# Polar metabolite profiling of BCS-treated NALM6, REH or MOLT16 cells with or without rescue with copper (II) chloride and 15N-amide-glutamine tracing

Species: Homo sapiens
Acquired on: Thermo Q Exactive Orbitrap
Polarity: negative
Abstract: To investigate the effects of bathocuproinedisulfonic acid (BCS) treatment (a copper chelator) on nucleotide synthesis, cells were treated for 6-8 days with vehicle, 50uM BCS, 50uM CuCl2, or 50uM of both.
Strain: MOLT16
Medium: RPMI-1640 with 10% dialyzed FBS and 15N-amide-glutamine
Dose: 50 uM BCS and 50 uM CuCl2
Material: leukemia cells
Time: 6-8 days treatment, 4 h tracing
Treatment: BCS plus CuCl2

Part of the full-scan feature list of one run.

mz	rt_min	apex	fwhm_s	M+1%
211.074	3.53	2.2e5	15	-
308.960	3.53	2.1e5	12	-
96.009	3.53	1.9e5	7	-
427.910	3.54	1.8e5	13	-
427.916	3.54	1.6e5	6	-
448.920	3.55	4.0e5	19	-
94.996	3.55	3.9e5	12	-
766.541	3.55	3.2e5	7	-
792.541	3.55	3.1e5	7	-
152.997	3.55	2.7e5	10	-
114.021	3.55	2.6e5	12	-
143.960	3.55	1.8e5	13	-
427.970	3.57	1.6e5	6	-
404.930	3.57	1.5e5	19	-
115.005	3.57	7.3e5	16	-
83.014	3.57	4.9e5	15	-
152.984	3.57	4.3e5	16	-
184.896	3.57	2.7e5	13	-
258.977	3.57	2.3e5	9	-
96.999	3.57	2.1e5	6	-
443.096	3.57	2.1e5	26	-
291.957	3.60	2.4e6	31	-
151.965	3.60	1.5e6	37	-
430.929	3.60	1.4e6	22	-
73.030	3.60	1.2e6	15	-
136.996	3.60	1.1e6	68	-
268.047	3.60	9.7e5	12	-
150.987	3.60	9.5e5	36	-
322.981	3.60	7.1e5	12	-
127.005	3.60	7.0e5	22	-
426.704	3.60	6.7e5	10	-
192.032	3.60	5.1e5	20	-
106.737	3.60	5.1e5	17	-
141.021	3.60	5.0e5	26	-
427.165	3.60	4.9e5	5	-
886.855	3.60	4.5e5	12	-
71.014	3.60	3.9e5	34	-
85.030	3.60	3.6e5	39	-
109.985	3.60	3.5e5	17	-
876.865	3.60	3.3e5	15	-
165.994	3.60	3.1e5	62	-
152.940	3.60	2.4e5	13	-
521.967	3.60	2.1e5	5	-
137.009	3.60	2.0e5	12	-
367.981	3.60	2.0e5	12	-
381.013	3.60	1.9e5	3	-
236.003	3.60	1.9e5	3	-
368.975	3.60	1.8e5	3	-
267.033	3.60	1.8e5	7	-
262.962	3.60	1.7e5	12	-
325.021	3.60	1.6e5	3	-
212.966	3.62	1.1e6	26	-
190.971	3.62	7.1e5	25	-
87.009	3.62	6.7e5	23	-
152.985	3.62	5.8e5	6	-
153.990	3.62	4.4e5	7	-
127.978	3.62	2.5e5	16	-
122.004	3.62	2.2e5	13	-
83.992	3.62	2.2e5	12	-
183.954	3.62	1.8e5	10	-
141.957	3.65	7.3e5	22	-
144.960	3.65	5.3e5	20	-
290.958	3.65	4.5e5	23	-
167.960	3.65	3.7e5	16	-
120.011	3.65	3.4e5	62	-
430.941	3.65	3.1e5	10	-
414.921	3.65	2.9e5	25	-
124.014	3.65	2.2e5	10	-
282.008	3.65	1.7e5	6	-
243.052	3.65	1.6e5	4	-
111.988	3.67	3.6e5	16	-
260.029	3.67	3.2e5	7	-
382.984	3.67	2.9e5	3	-
230.996	3.67	1.8e5	6	-
128.966	3.69	1.5e6	36	-
229.955	3.69	8.6e5	10	-
106.997	3.69	7.0e5	7	-
198.978	3.69	6.5e5	23	-
153.008	3.72	1.3e6	54	-
113.962	3.72	6.4e5	20	-
220.019	3.72	5.0e5	13	-
153.040	3.72	3.7e5	13	-
335.948	3.72	3.0e5	13	-
263.955	3.72	2.8e5	9	-
200.957	3.74	8.3e5	28	-
812.921	3.74	5.3e5	6	-
258.999	3.74	4.7e5	6	-
98.991	3.74	4.2e5	10	-
244.008	3.74	2.6e5	5	-
247.978	3.74	2.5e5	3	-
353.974	3.74	2.1e5	7	-
183.001	3.77	1.1e6	17	-
293.953	3.77	3.7e5	20	-
520.965	3.79	1.6e6	6	-
618.956	3.79	1.3e6	2	-
306.967	3.79	8.2e5	6	-
136.006	3.79	2.4e6	48	-
258.978	3.79	2.1e6	7	-
340.954	3.79	2.0e6	7	-
128.037	3.79	1.2e6	123	-
